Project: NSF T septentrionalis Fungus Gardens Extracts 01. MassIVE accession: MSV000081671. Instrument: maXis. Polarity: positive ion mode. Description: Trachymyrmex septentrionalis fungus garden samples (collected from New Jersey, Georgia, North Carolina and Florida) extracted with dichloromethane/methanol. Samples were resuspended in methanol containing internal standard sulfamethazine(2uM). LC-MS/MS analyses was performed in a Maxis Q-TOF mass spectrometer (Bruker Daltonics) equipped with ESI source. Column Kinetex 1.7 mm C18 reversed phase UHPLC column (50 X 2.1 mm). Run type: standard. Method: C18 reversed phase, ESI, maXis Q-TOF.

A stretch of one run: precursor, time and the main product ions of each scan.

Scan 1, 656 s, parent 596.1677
abundant, > 40 %: 239.0957 / 285.0113 / 299.0602 / 355.0721 / 418.9937
less abundant, 10–40 %: 225.0441 / 240.0972 / 267.0002 / 281.0493 / 287.0089 / 300.0605 / 303.0187 / 344.9767 / 356.0691 / 400.9801 / 401.9810 / 402.9767 / 420.0021

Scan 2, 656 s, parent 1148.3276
abundant, > 40 %: 299.0672 / 355.0723 / 356.0703 / 359.0251 / 371.0984 / 372.1071
less abundant, 10–40 %: 223.0638 / 268.9770 / 357.0664 / 361.0308 / 415.0303 / 416.0363 / 429.0851 / 430.0850 / 445.1144 / 929.2270 / 930.2215 / 931.2354

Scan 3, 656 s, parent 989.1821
abundant, > 40 %: 929.2255 / 930.2254 / 931.2264
less abundant, 10–40 %: 932.2236 / 933.2296
low abundance, ≤ 10 %: 265.0796 / 371.0930 / 375.0803 / 399.2379 / 541.1284 / 543.1119 / 575.4843 / 630.5399 / 812.4569 / 891.0414 / 934.1219 / 934.2354 / 942.2900

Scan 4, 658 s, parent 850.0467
abundant, > 40 %: 808.0005
less abundant, 10–40 %: 355.0724 / 809.0027
low abundance, ≤ 10 %: 223.0654 / 224.0629 / 267.0088 / 299.0568 / 299.1137 / 355.2214 / 356.0767 / 359.0300 / 416.0600 / 429.0859 / 470.6579 / 679.5103 / 742.4918 / 808.1698 / 819.8769

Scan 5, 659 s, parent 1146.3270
abundant, > 40 %: 299.0586 / 355.0669 / 359.0309 / 371.1028 / 429.0865
less abundant, 10–40 %: 223.0622 / 239.0939 / 268.0164 / 281.0519 / 297.0850 / 356.0701 / 357.0727 / 415.0298 / 430.0906 / 431.0874 / 445.1259 / 446.1195 / 503.1107

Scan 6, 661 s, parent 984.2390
abundant, > 40 %: 355.0706
less abundant, 10–40 %: 189.0163 / 239.0979 / 281.0542 / 299.0626 / 345.9718 / 359.0308 / 404.9540 / 415.0506 / 422.0193 / 453.2033 / 477.0000 / 489.0669 / 562.0914 / 564.0769 / 902.9501 / 929.2640 / 931.2364

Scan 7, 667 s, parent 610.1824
abundant, > 40 %: 285.0086 / 299.0635 / 355.0697 / 356.0701
less abundant, 10–40 %: 221.0823 / 239.0971 / 267.0016 / 281.0508 / 286.0102 / 300.0645 / 303.0179 / 357.0650 / 373.0771 / 400.9892 / 415.0345 / 418.9962
low abundance, ≤ 10 %: 401.9841 / 416.0385

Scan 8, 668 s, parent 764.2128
abundant, > 40 %: 239.0953 / 299.0610 / 300.0665 / 301.0598 / 357.0703 / 359.0243 / 361.0287 / 416.0353 / 417.0360
less abundant, 10–40 %: 221.0824 / 227.0401 / 241.0946 / 302.0615 / 343.0163 / 355.0691 / 356.0664 / 360.0307 / 415.0366

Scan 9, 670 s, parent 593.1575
abundant, > 40 %: 239.0985 / 285.0120 / 299.0635 / 355.0710
less abundant, 10–40 %: 225.0373 / 266.9987 / 268.0026 / 268.9716 / 282.0463 / 286.0052 / 287.0110 / 287.1595 / 303.0287 / 344.9810 / 401.9797 / 416.0373 / 419.9929 / 529.2762

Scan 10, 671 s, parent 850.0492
abundant, > 40 %: 808.0027
less abundant, 10–40 %: 371.1001 / 809.0018
low abundance, ≤ 10 %: 240.1343 / 253.2192 / 268.9044 / 299.0594 / 356.0611 / 397.8573 / 413.3778 / 419.7767 / 429.0901 / 487.1109 / 511.3725 / 635.2568 / 667.5709 / 703.5287 / 808.1422

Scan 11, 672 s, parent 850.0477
abundant, > 40 %: 807.9912
less abundant, 10–40 %: 359.0355 / 809.0013
low abundance, ≤ 10 %: 223.0625 / 270.9796 / 295.2637 / 300.0529 / 343.1358 / 355.0678 / 372.1082 / 429.0813 / 457.4204 / 560.2807 / 631.5199 / 655.9760 / 690.0526 / 763.7838 / 806.4697

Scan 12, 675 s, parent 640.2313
abundant, > 40 %: 237.0794
less abundant, 10–40 %: 223.0619 / 225.0422 / 238.0831 / 239.0770
low abundance, ≤ 10 %: 196.0063 / 223.0251 / 224.0923 / 226.0531 / 227.0372 / 273.1108 / 295.1041 / 299.0628 / 303.0013 / 365.3394 / 444.9631 / 502.2848 / 523.4523

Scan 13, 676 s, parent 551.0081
abundant, > 40 %: 267.0005 / 337.0634 / 351.1584 / 355.0646 / 371.2177 / 376.4515 / 426.0104 / 489.9981
less abundant, 10–40 %: 238.0444 / 246.1171 / 303.0104 / 361.1991 / 378.9276 / 385.2291 / 409.1570 / 417.1613 / 431.8719 / 548.4068

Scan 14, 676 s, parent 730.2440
abundant, > 40 %: 237.0798
less abundant, 10–40 %: 238.0792 / 239.0741
low abundance, ≤ 10 %: 223.0710 / 299.0597 / 311.0970 / 312.1073 / 355.0637 / 385.1161 / 459.1435 / 661.4410 / 728.4757

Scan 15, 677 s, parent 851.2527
abundant, > 40 %: 808.0009
less abundant, 10–40 %: 355.0687 / 359.0275 / 477.7341 / 809.0108
low abundance, ≤ 10 %: 223.0615 / 233.1783 / 285.0082 / 297.0817 / 299.0651 / 356.0660 / 357.0742 / 374.0821 / 526.0223 / 553.4329 / 628.5089 / 735.2398 / 801.4866

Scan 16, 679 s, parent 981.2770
abundant, > 40 %: 239.0956 / 299.0647 / 355.0699 / 359.0278 / 415.0354 / 429.0817
less abundant, 10–40 %: 222.0981 / 225.0387 / 226.0387 / 266.9975 / 282.0538 / 300.0573 / 300.0768 / 356.0615 / 360.0288 / 371.1174 / 435.0595 / 503.1061

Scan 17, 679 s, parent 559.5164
abundant, > 40 %: 559.5212
less abundant, 10–40 %: 215.0160 / 277.1017 / 284.9821 / 306.0284 / 306.1538 / 500.2850 / 504.8131
low abundance, ≤ 10 %: 288.0067 / 300.0622 / 554.3231

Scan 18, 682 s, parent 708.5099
abundant, > 40 %: 495.2653 / 551.3334 / 607.3900
less abundant, 10–40 %: 384.0268 / 449.1976 / 496.2759 / 552.3376 / 590.4792 / 608.3905 / 611.4936 / 653.3306 / 663.4490
low abundance, ≤ 10 %: 351.1483 / 401.2590 / 437.2018 / 465.2508 / 557.4681 / 609.0179

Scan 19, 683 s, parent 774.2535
abundant, > 40 %: 355.0705 / 359.0278
less abundant, 10–40 %: 223.0638 / 225.0407 / 281.0508 / 285.0096 / 299.0628 / 341.0179 / 356.0735 / 357.0710 / 371.0998 / 429.0891
low abundance, ≤ 10 %: 286.0108 / 300.0635 / 360.0268 / 361.0261 / 373.0890 / 430.0895

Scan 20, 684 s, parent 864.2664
abundant, > 40 %: 237.0791 / 355.0698
less abundant, 10–40 %: 281.0503 / 299.0622 / 356.0710 / 357.0673 / 359.0288 / 371.1011 / 429.0886
low abundance, ≤ 10 %: 223.0649 / 238.0814 / 239.0947 / 285.0081 / 300.0623 / 341.0171 / 360.0304 / 373.0850 / 430.0903

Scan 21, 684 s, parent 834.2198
abundant, > 40 %: 355.0690
less abundant, 10–40 %: 223.0658 / 225.0415 / 281.0521 / 285.0070 / 297.0780 / 299.0613 / 341.0181 / 356.0685 / 357.0719 / 359.0267 / 371.1017 / 373.0815 / 429.0900 / 779.2113 / 780.2102
low abundance, ≤ 10 %: 430.0917 / 431.0847

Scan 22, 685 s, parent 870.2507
abundant, > 40 %: 237.0780 / 238.0793 / 299.0612 / 301.0610 / 355.0711 / 356.0714 / 357.0680 / 358.0653 / 359.0280 / 361.0290
less abundant, 10–40 %: 223.0634 / 239.0822 / 285.0105 / 287.0181 / 300.0675 / 360.0237 / 373.0923 / 431.0919

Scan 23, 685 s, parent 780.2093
abundant, > 40 %: 301.0653 / 355.0678 / 356.0742 / 357.0676 / 358.0724 / 359.0312 / 361.0224 / 780.2159
less abundant, 10–40 %: 223.0609 / 227.0364 / 285.0104 / 299.0667 / 300.0598 / 343.0183 / 360.0341 / 375.0983 / 431.0999 / 693.9957

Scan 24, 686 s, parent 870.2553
abundant, > 40 %: 237.0811 / 299.0619 / 355.0720 / 356.0694 / 357.0683 / 358.0647
less abundant, 10–40 %: 223.0629 / 225.0439 / 238.0801 / 239.0789 / 285.0137 / 301.0619 / 359.0334 / 360.0349 / 361.0276 / 371.1004 / 372.1002 / 431.0885

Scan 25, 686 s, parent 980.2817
abundant, > 40 %: 239.0986 / 281.0500 / 299.0631 / 355.0686 / 359.0284 / 416.0349 / 429.0883 / 430.0856
less abundant, 10–40 %: 225.0474 / 227.0267 / 240.0962 / 300.0654 / 341.0180 / 356.0724 / 415.0367 / 431.0921 / 489.0580 / 503.1070

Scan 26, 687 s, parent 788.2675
abundant, > 40 %: 237.0797
less abundant, 10–40 %: 225.0393 / 238.0779 / 312.1017
low abundance, ≤ 10 %: 201.0399 / 207.0293 / 223.0586 / 239.0844 / 239.1054 / 298.0989 / 311.0969 / 345.2097 / 353.9087 / 560.5122 / 615.5101 / 629.0139 / 784.8743 / 786.2177

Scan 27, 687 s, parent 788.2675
abundant, > 40 %: 237.0806
less abundant, 10–40 %: 238.0788 / 239.0726
low abundance, ≤ 10 %: 207.0275 / 212.1008 / 223.0666 / 227.0391 / 242.1139 / 243.1833 / 295.1034 / 300.0615 / 311.0890 / 552.3232 / 593.3860 / 607.3926 / 727.1053 / 730.5740 / 785.7484

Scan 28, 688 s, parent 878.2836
abundant, > 40 %: 237.0812
less abundant, 10–40 %: 238.0797 / 239.0808 / 311.0936
low abundance, ≤ 10 %: 207.0289 / 208.0350 / 241.0416 / 258.8186 / 314.1028 / 355.0670 / 359.0411 / 385.1176 / 444.0908 / 524.4603 / 685.4470 / 688.6733 / 821.6074 / 876.7114

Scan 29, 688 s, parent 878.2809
abundant, > 40 %: 237.0788
less abundant, 10–40 %: 238.0799 / 239.0780
low abundance, ≤ 10 %: 205.0499 / 223.0623 / 240.0835 / 311.0926 / 312.0932 / 359.0290 / 360.0320 / 387.1299 / 416.0411 / 584.4929

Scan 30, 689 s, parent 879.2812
abundant, > 40 %: 237.0788
less abundant, 10–40 %: 238.0791 / 239.0761
low abundance, ≤ 10 %: 223.0664 / 311.0982 / 312.0987 / 355.0721 / 359.0262

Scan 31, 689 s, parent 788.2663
abundant, > 40 %: 237.0797
less abundant, 10–40 %: 238.0817 / 311.0970
low abundance, ≤ 10 %: 207.0624 / 217.1017 / 224.0650 / 226.0392 / 236.9410 / 239.0927 / 240.0819 / 299.0665 / 360.0319 / 361.0291 / 445.0531 / 589.5162 / 700.4878 / 786.5125 / 786.6843

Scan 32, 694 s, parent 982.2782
abundant, > 40 %: 299.0638 / 341.0248 / 355.0680 / 356.0694 / 359.0312 / 415.0319 / 429.0912 / 431.0940
less abundant, 10–40 %: 223.0627 / 240.0935 / 300.0622 / 301.0642 / 303.0614 / 357.0660 / 360.0201 / 361.0250 / 371.1020 / 430.0844

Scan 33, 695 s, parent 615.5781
abundant, > 40 %: 615.5837
less abundant, 10–40 %: 239.0995
low abundance, ≤ 10 %: 198.8588 / 240.0891 / 241.1040 / 258.1076 / 266.9968 / 286.9828 / 288.0144 / 299.0570 / 313.0563 / 344.9750 / 345.2091 / 355.0716 / 356.0714 / 357.0696 / 427.1853 / 483.3081

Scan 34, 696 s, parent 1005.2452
abundant, > 40 %: 301.0657 / 355.0676 / 356.0695 / 357.0666 / 373.0937 / 430.0961 / 1003.2441 / 1005.2510
less abundant, 10–40 %: 239.0906 / 285.0117 / 299.0600 / 358.0750 / 359.0692 / 360.0366 / 362.0298 / 372.0951 / 374.0939 / 431.0897

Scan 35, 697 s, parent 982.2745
abundant, > 40 %: 299.0623 / 355.0736 / 359.0293 / 429.0879
less abundant, 10–40 %: 239.0936 / 285.0099 / 300.0631 / 341.0201 / 357.0762 / 360.0239 / 361.0260 / 371.1033 / 373.0836 / 415.0348 / 416.0379 / 430.0891 / 503.1063 / 929.2445

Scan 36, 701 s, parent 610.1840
abundant, > 40 %: 285.0090 / 355.0714
less abundant, 10–40 %: 239.0939 / 240.0959 / 281.0511 / 299.0598 / 301.0622 / 356.0690 / 357.0688 / 373.0819 / 400.9881 / 401.9899 / 415.0422 / 418.9949
low abundance, ≤ 10 %: 221.0879 / 267.0156 / 303.0278 / 344.9769

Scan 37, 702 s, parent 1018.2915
abundant, > 40 %: 237.0790 / 355.0705 / 356.0698 / 357.0690 / 429.0869
less abundant, 10–40 %: 238.0814 / 239.0783 / 299.0612 / 300.0623 / 301.0608 / 359.0269 / 360.0262 / 361.0241 / 371.1013 / 372.1039 / 373.0974 / 430.0909 / 431.0866

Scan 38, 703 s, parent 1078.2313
abundant, > 40 %: 355.0714 / 1017.2673 / 1018.2644 / 1019.2584 / 1020.2614 / 1021.2522
less abundant, 10–40 %: 241.0904 / 282.0575 / 299.0605 / 300.0603 / 356.0705 / 357.0693 / 358.0713 / 371.1078 / 373.0916 / 429.0934 / 430.0909 / 1022.2556

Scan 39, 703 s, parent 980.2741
abundant, > 40 %: 355.0674 / 359.0266 / 429.0890
less abundant, 10–40 %: 223.0615 / 239.0929 / 297.0781 / 299.0622 / 341.0217 / 342.0120 / 356.0725 / 357.0647 / 371.1029 / 372.0990 / 373.0784 / 415.0347 / 430.0864 / 431.0881
low abundance, ≤ 10 %: 447.1272

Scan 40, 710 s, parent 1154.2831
abundant, > 40 %: 355.0710 / 356.0691 / 357.0668 / 358.0683 / 373.0964 / 429.0885 / 430.0875 / 1151.2772 / 1152.2822 / 1154.2823
less abundant, 10–40 %: 299.0784 / 301.0632 / 361.0290 / 371.1048 / 372.1025 / 375.0924 / 431.0882 / 449.1165

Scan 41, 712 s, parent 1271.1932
abundant, > 40 %: 1151.2819 / 1152.2775 / 1153.2776 / 1155.2855
less abundant, 10–40 %: 1154.2916 / 1156.3033
low abundance, ≤ 10 %: 577.9048 / 581.1523 / 617.1333 / 654.3505 / 672.9462 / 847.0180 / 965.0245 / 1040.0602 / 1043.0215 / 1153.1174 / 1157.2756 / 1211.2496

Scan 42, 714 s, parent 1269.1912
abundant, > 40 %: 1151.2791 / 1152.2805 / 1153.2776 / 1154.2892
less abundant, 10–40 %: 1155.2852 / 1156.2704
low abundance, ≤ 10 %: 241.0929 / 385.1846 / 415.0324 / 729.9124 / 730.1934 / 772.8488 / 892.0195 / 1036.1815 / 1040.0532 / 1129.1274 / 1152.3866 / 1155.4062

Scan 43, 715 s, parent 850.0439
abundant, > 40 %: 808.0010
less abundant, 10–40 %: 285.0205 / 299.0619 / 355.0786 / 410.0773 / 808.9918
low abundance, ≤ 10 %: 233.1748 / 237.0746 / 281.0522 / 356.0760 / 359.0287 / 366.9346 / 409.1771 / 465.3215 / 604.5034 / 764.4951 / 788.4929 / 833.0215

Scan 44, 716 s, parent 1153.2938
abundant, > 40 %: 355.0699 / 356.0693 / 357.0669 / 371.1051 / 373.0961 / 429.0911 / 1151.2933 / 1153.2841
less abundant, 10–40 %: 299.0602 / 301.0555 / 359.0364 / 361.0321 / 372.1078 / 430.0897 / 431.0846 / 445.1161 / 448.1190 / 504.1077

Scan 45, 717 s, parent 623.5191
abundant, > 40 %: 623.5264
less abundant, 10–40 %: 301.1698 / 404.9269 / 533.2256
low abundance, ≤ 10 %: 397.0214 / 412.9397 / 445.0529 / 449.0306 / 449.2272 / 479.3102 / 548.9419 / 553.9703 / 569.2903 / 604.9986 / 620.0316 / 620.3486 / 621.4154 / 621.5828

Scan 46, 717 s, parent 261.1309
abundant, > 40 %: 261.1290
less abundant, 10–40 %: 186.1308 / 199.1066 / 201.0535 / 202.1194
low abundance, ≤ 10 %: 184.1033 / 230.8864 / 259.1158

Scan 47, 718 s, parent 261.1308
abundant, > 40 %: 261.1310
less abundant, 10–40 %: 220.1299 / 220.1696 / 243.0544 / 259.1761
low abundance, ≤ 10 %: 246.1205

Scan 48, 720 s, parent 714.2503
abundant, > 40 %: 237.0782
less abundant, 10–40 %: 238.0833 / 239.0795
low abundance, ≤ 10 %: 207.0262 / 223.0676 / 266.0872 / 267.9611 / 359.0332 / 363.2961 / 411.2812 / 427.0498 / 456.9127 / 543.1076 / 588.0295 / 590.4714 / 631.4347 / 710.6536 / 712.4307

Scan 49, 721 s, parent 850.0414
abundant, > 40 %: 807.9998
less abundant, 10–40 %: 293.0482 / 327.1001 / 355.0753 / 357.0423 / 494.1010 / 508.1463 / 675.9775 / 793.0366
low abundance, ≤ 10 %: 299.0561 / 356.0630 / 411.8251 / 509.8061 / 578.9551 / 682.3616 / 793.4565 / 807.9187 / 808.9850

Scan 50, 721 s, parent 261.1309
abundant, > 40 %: 261.1315
low abundance, ≤ 10 %: 184.1030 / 215.1120 / 219.1086 / 219.1555

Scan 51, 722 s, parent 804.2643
abundant, > 40 %: 237.0798
less abundant, 10–40 %: 238.0826 / 239.0798 / 311.0970
low abundance, ≤ 10 %: 178.1193 / 223.0653 / 225.0773 / 226.0748 / 227.0433 / 240.0769 / 243.9511 / 299.0592 / 312.0925 / 359.0246 / 360.8997 / 515.0269 / 562.1252 / 767.4699

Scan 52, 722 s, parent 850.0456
abundant, > 40 %: 808.0038
less abundant, 10–40 %: 279.0317 / 809.0278
low abundance, ≤ 10 %: 181.9505 / 335.1689 / 348.9773 / 359.0213 / 371.1210 / 376.3025 / 402.9254 / 495.0958 / 499.9500 / 523.9448 / 581.2675 / 615.9078 / 616.9117 / 807.9354 / 809.0804

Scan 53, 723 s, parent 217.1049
abundant, > 40 %: 217.1044
less abundant, 10–40 %: 175.1038 / 199.1181 / 204.1649 / 215.1303

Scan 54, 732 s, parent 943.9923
abundant, > 40 %: 943.9952
less abundant, 10–40 %: 507.5195 / 521.1234 / 681.6540
low abundance, ≤ 10 %: 216.9250 / 355.2517 / 428.7234 / 470.6655 / 483.8074 / 539.0103 / 641.5500 / 683.6552 / 703.0390 / 769.3940 / 784.0779 / 802.6103 / 827.3533 / 848.4247

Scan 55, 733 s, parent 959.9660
abundant, > 40 %: 957.9932
less abundant, 10–40 %: 362.8191 / 551.1222 / 566.5277 / 603.5309 / 628.3476 / 639.0374 / 657.0019 / 660.3981 / 683.7568 / 723.5891 / 732.5453 / 742.0735 / 829.4230 / 869.2833 / 881.4023 / 918.9766 / 939.0464

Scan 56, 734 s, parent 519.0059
abundant, > 40 %: 386.4779 / 395.4873 / 424.4812 / 451.4904
less abundant, 10–40 %: 237.9469 / 310.9618 / 334.0194 / 348.9817 / 380.8886 / 386.9774 / 394.7138 / 404.4911 / 442.5401 / 479.4897 / 480.4850 / 489.4839 / 498.4896 / 500.1937

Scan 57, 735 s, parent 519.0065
abundant, > 40 %: 386.4736 / 395.4863 / 424.4741 / 424.9801 / 433.4748 / 451.4916
less abundant, 10–40 %: 232.9300 / 265.9738 / 324.9550 / 368.9737 / 395.9906 / 433.7895 / 442.4875 / 451.2365 / 451.9954 / 480.4866 / 482.4684 / 498.9896

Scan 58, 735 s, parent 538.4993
abundant, > 40 %: 225.0386 / 248.8783 / 299.9344 / 304.3281 / 392.1021 / 396.7142 / 419.7924 / 424.4733 / 433.4741 / 441.6604 / 442.9929 / 451.4921 / 480.4887 / 498.4812 / 499.0002
less abundant, 10–40 %: 415.3041 / 421.4959 / 519.0579

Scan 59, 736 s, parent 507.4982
abundant, > 40 %: 395.4816 / 424.4696
less abundant, 10–40 %: 214.9266 / 280.8935 / 330.9722 / 349.3270 / 366.8423 / 371.8127 / 396.3499 / 408.2685 / 416.3164 / 433.4782 / 433.9391 / 441.8767 / 442.4919 / 443.0025 / 451.4775 / 453.9496

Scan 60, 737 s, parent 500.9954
abundant, > 40 %: 188.9236 / 214.9175 / 312.9642 / 320.8444 / 345.7752 / 358.0206 / 361.9151 / 372.0788 / 388.9727 / 395.1883 / 395.4760 / 435.9600 / 440.4719 / 451.4916 / 453.9416
less abundant, 10–40 %: 294.9131 / 377.9723 / 417.3965

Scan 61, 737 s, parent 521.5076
abundant, > 40 %: 395.4848 / 404.4947 / 424.4692 / 442.4845 / 451.4949
less abundant, 10–40 %: 312.9569 / 371.2932 / 386.9773 / 388.1334 / 424.5106 / 433.4834 / 434.9843 / 453.9530 / 480.4860 / 488.4810 / 498.4998 / 507.4961 / 509.9146

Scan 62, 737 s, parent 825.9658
abundant, > 40 %: 825.9667
low abundance, ≤ 10 %: 270.9226 / 282.8834 / 286.3594 / 410.9685 / 444.7067 / 528.0793 / 550.7182 / 563.4695 / 588.2834 / 594.4369 / 627.6586 / 647.2732 / 680.5790 / 702.1705 / 777.4392 / 822.0215 / 823.0240

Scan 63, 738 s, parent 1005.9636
abundant, > 40 %: 943.9929 / 1005.9636
less abundant, 10–40 %: 257.1671 / 908.7914 / 922.0165 / 923.0108 / 944.9938
low abundance, ≤ 10 %: 218.9149 / 326.0457 / 372.0019 / 419.8135 / 597.2957 / 669.8236 / 688.0702 / 728.6918 / 814.5300 / 899.9678 / 902.0235

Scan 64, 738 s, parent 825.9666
abundant, > 40 %: 825.9639
less abundant, 10–40 %: 822.0146
low abundance, ≤ 10 %: 248.9025 / 350.9941 / 353.0406 / 518.7490 / 549.6404 / 569.6495 / 602.7137 / 604.6232 / 617.6154 / 680.9991 / 690.0014 / 693.9513 / 728.6589 / 819.6089 / 822.0646 / 823.0098

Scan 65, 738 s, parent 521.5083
abundant, > 40 %: 386.4762 / 395.4816 / 442.4792 / 451.4942
less abundant, 10–40 %: 312.9675 / 330.8660 / 368.9637 / 395.9810 / 404.4905 / 406.0706 / 408.8028 / 424.4716 / 436.0072 / 453.9486 / 460.4903 / 480.4723 / 507.4942 / 509.9044

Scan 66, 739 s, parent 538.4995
abundant, > 40 %: 395.4847
less abundant, 10–40 %: 299.0687 / 330.9749 / 353.7740 / 422.1898 / 424.4704 / 426.7730 / 433.4802 / 442.4964 / 451.4867 / 459.8958 / 460.4941 / 464.6779 / 470.9996 / 478.1612 / 480.4824 / 482.6588 / 489.4904

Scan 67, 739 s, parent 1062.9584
abundant, > 40 %: 1022.9291 / 1039.9379
less abundant, 10–40 %: 359.0269 / 544.7559 / 664.6595 / 789.9876 / 806.9276 / 915.9412 / 922.0173 / 923.0107 / 977.9532 / 978.9713 / 983.7811 / 995.9575 / 1005.9847 / 1021.9539 / 1040.9369 / 1057.9518

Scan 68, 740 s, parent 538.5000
abundant, > 40 %: 395.4879 / 451.4940
less abundant, 10–40 %: 165.9508 / 214.9303 / 240.9095 / 250.9409 / 339.8773 / 375.8170 / 377.7621 / 386.4776 / 433.9407 / 444.8978 / 462.9700 / 463.7305 / 475.2164 / 486.2980 / 505.3186 / 518.9674

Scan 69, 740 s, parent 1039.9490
abundant, > 40 %: 977.9459 / 995.9540 / 1021.9330 / 1039.9507
less abundant, 10–40 %: 250.9387 / 541.9136 / 551.1802 / 789.9838 / 839.8766 / 888.5391 / 915.9429 / 922.0262 / 975.9686 / 996.9808 / 1005.9614 / 1013.9928 / 1023.9621 / 1037.9446

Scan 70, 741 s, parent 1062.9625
abundant, > 40 %: 995.9530 / 1021.9401 / 1039.9427
less abundant, 10–40 %: 882.0048 / 923.0205 / 977.9478 / 978.9840 / 996.9603 / 1005.9527 / 1022.9274 / 1023.9298 / 1037.9742 / 1040.9474 / 1057.9717
low abundance, ≤ 10 %: 730.4672 / 922.0001 / 1011.9514 / 1037.9141

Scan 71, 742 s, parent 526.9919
abundant, > 40 %: 216.9763 / 226.8927 / 232.9243 / 358.0245 / 358.9481 / 373.7120 / 394.7209 / 398.3087 / 416.7721 / 423.3009 / 424.4697 / 442.4866 / 453.9488 / 467.7448 / 470.7527 / 487.1794 / 489.4867 / 510.6800

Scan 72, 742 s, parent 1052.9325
abundant, > 40 %: 921.9937 / 1011.9101 / 1013.9077 / 1029.9214 / 1049.9248
less abundant, 10–40 %: 485.7319 / 762.0822 / 789.9762 / 790.0234 / 794.4739 / 977.9456 / 1012.8945 / 1030.9281 / 1031.8976 / 1039.9585 / 1045.9285 / 1047.9408 / 1050.9388

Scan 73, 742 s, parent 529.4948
abundant, > 40 %: 395.4821 / 424.4780
less abundant, 10–40 %: 312.9630 / 332.9767 / 368.9583 / 386.9812 / 389.7668 / 404.9829 / 423.4778 / 424.6969 / 442.9867 / 447.4169 / 450.2201 / 460.5309 / 460.7889 / 465.0881 / 480.5179 / 515.9853

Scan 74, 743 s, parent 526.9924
abundant, > 40 %: 395.4825
less abundant, 10–40 %: 249.0013 / 271.9879 / 286.8454 / 352.7715 / 353.8351 / 380.7158 / 392.1535 / 396.8223 / 410.7615 / 411.2528 / 414.7200 / 423.9094 / 424.4773 / 442.4964 / 448.8015 / 451.5027 / 503.2702
